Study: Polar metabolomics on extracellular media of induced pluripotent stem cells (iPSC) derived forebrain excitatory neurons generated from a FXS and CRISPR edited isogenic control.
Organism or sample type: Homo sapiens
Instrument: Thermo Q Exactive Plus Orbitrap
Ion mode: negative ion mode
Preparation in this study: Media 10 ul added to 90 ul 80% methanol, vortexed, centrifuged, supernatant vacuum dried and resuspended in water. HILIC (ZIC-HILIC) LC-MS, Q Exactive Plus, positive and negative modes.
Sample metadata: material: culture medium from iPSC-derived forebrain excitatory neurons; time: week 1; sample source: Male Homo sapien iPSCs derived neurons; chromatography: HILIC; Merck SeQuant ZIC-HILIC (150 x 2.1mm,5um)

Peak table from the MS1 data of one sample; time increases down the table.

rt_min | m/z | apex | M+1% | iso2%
10.56 | 163.050 | 3.2e4 | - | -
10.56 | 281.115 | 3.0e4 | - | -
10.58 | 143.035 | 7.1e4 | - | -
10.58 | 199.969 | 6.9e4 | - | -
10.58 | 176.082 | 5.9e4 | - | -
10.58 | 190.061 | 5.6e4 | - | -
10.58 | 352.089 | 5.0e4 | - | -
10.58 | 149.035 | 4.5e4 | - | -
10.58 | 158.054 | 4.0e4 | - | -
10.58 | 215.068 | 3.6e4 | - | -
10.58 | 192.077 | 3.3e4 | - | -
10.58 | 140.071 | 3.1e4 | - | -
10.61 | 232.925 | 3.0e4 | - | -
10.63 | 96.968 | 2.1e5 | - | -
10.63 | 140.965 | 7.2e4 | - | -
10.63 | 192.919 | 3.9e4 | - | -
10.63 | 112.984 | 3.5e4 | - | -
10.63 | 254.926 | 3.0e4 | - | -
10.66 | 202.073 | 1.9e5 | - | -
10.66 | 119.024 | 1.7e5 | - | -
10.66 | 146.035 | 1.7e5 | - | -
10.66 | 117.020 | 1.5e5 | - | -
10.66 | 164.046 | 1.4e5 | - | -
10.66 | 108.038 | 1.2e5 | - | -
10.66 | 108.055 | 1.2e5 | - | -
10.66 | 147.030 | 1.1e5 | - | -
10.66 | 159.030 | 9.3e4 | - | -
10.66 | 134.071 | 8.7e4 | - | -
10.66 | 135.067 | 8.4e4 | - | -
10.66 | 142.040 | 7.9e4 | - | -
10.66 | 158.071 | 6.9e4 | - | -
10.66 | 118.004 | 6.9e4 | - | -
10.66 | 76.003 | 6.6e4 | - | -
10.66 | 203.057 | 6.3e4 | - | -
10.66 | 104.024 | 5.8e4 | - | -
10.66 | 137.046 | 5.4e4 | - | -
10.66 | 217.073 | 5.3e4 | - | -
10.66 | 188.093 | 5.2e4 | - | -
10.66 | 212.057 | 5.1e4 | - | -
10.66 | 115.029 | 5.0e4 | - | -
10.66 | 84.019 | 4.6e4 | - | -
10.66 | 160.070 | 4.5e4 | - | -
10.66 | 146.046 | 4.4e4 | - | -
10.66 | 108.032 | 4.4e4 | - | -
10.66 | 227.104 | 4.3e4 | - | -
10.66 | 123.030 | 4.2e4 | - | -
10.66 | 219.088 | 4.2e4 | - | -
10.66 | 97.003 | 4.2e4 | - | -
10.66 | 112.050 | 3.9e4 | - | -
10.66 | 119.035 | 3.9e4 | - | -
10.66 | 220.084 | 3.8e4 | - | -
10.66 | 123.038 | 3.7e4 | - | -
10.66 | 144.019 | 3.7e4 | - | -
10.66 | 189.041 | 3.7e4 | - | -
10.66 | 153.030 | 3.6e4 | - | -
10.66 | 186.067 | 3.6e4 | - | -
10.66 | 174.041 | 3.5e4 | - | -
10.66 | 126.030 | 3.5e4 | - | -
10.66 | 141.030 | 3.4e4 | - | -
10.66 | 126.019 | 3.2e4 | - | -
10.68 | 152.001 | 7.0e4 | - | -
10.68 | 262.908 | 5.9e4 | - | -
10.68 | 321.131 | 4.3e4 | 10 | -
10.68 | 141.066 | 4.0e4 | - | -
10.68 | 122.071 | 3.9e4 | - | -
10.68 | 181.051 | 3.5e4 | - | -
10.68 | 231.088 | 3.1e4 | - | -
10.68 | 153.066 | 3.1e4 | - | -
10.70 | 118.050 | 1.7e5 | - | -
10.73 | 74.992 | 1.8e5 | - | -
10.73 | 148.961 | 6.9e4 | - | -
10.73 | 115.050 | 4.5e4 | - | -
10.73 | 117.045 | 4.5e4 | - | -
10.73 | 76.990 | 3.4e4 | - | -
10.73 | 238.085 | 3.4e4 | - | -
10.75 | 80.010 | 3.3e4 | - | -
10.78 | 74.023 | 2.0e5 | - | -
10.78 | 136.948 | 3.6e4 | - | -
10.80 | 146.965 | 6.3e4 | - | -
10.80 | 72.008 | 4.2e4 | - | -
10.80 | 164.057 | 3.9e4 | - | -
10.80 | 176.941 | 3.4e4 | - | -
10.83 | 276.973 | 5.9e4 | - | -
10.83 | 140.977 | 3.2e4 | - | -
10.88 | 117.020 | 8.4e4 | - | -
10.88 | 79.029 | 4.8e4 | - | -
10.88 | 164.065 | 4.0e4 | - | -
10.88 | 220.101 | 3.6e4 | - | -
10.88 | 178.072 | 3.3e4 | - | -
10.90 | 118.941 | 2.5e5 | - | -
10.90 | 194.905 | 1.2e5 | - | -
10.90 | 224.906 | 5.1e4 | - | -
10.90 | 234.872 | 3.6e4 | - | -
10.90 | 406.903 | 3.5e4 | - | -
10.90 | 170.081 | 3.2e4 | - | -
10.92 | 88.987 | 1.3e5 | - | -
10.92 | 192.910 | 6.2e4 | - | -
10.92 | 240.871 | 4.3e4 | - | -
10.92 | 258.882 | 3.8e4 | - | -
10.92 | 122.071 | 3.5e4 | - | -
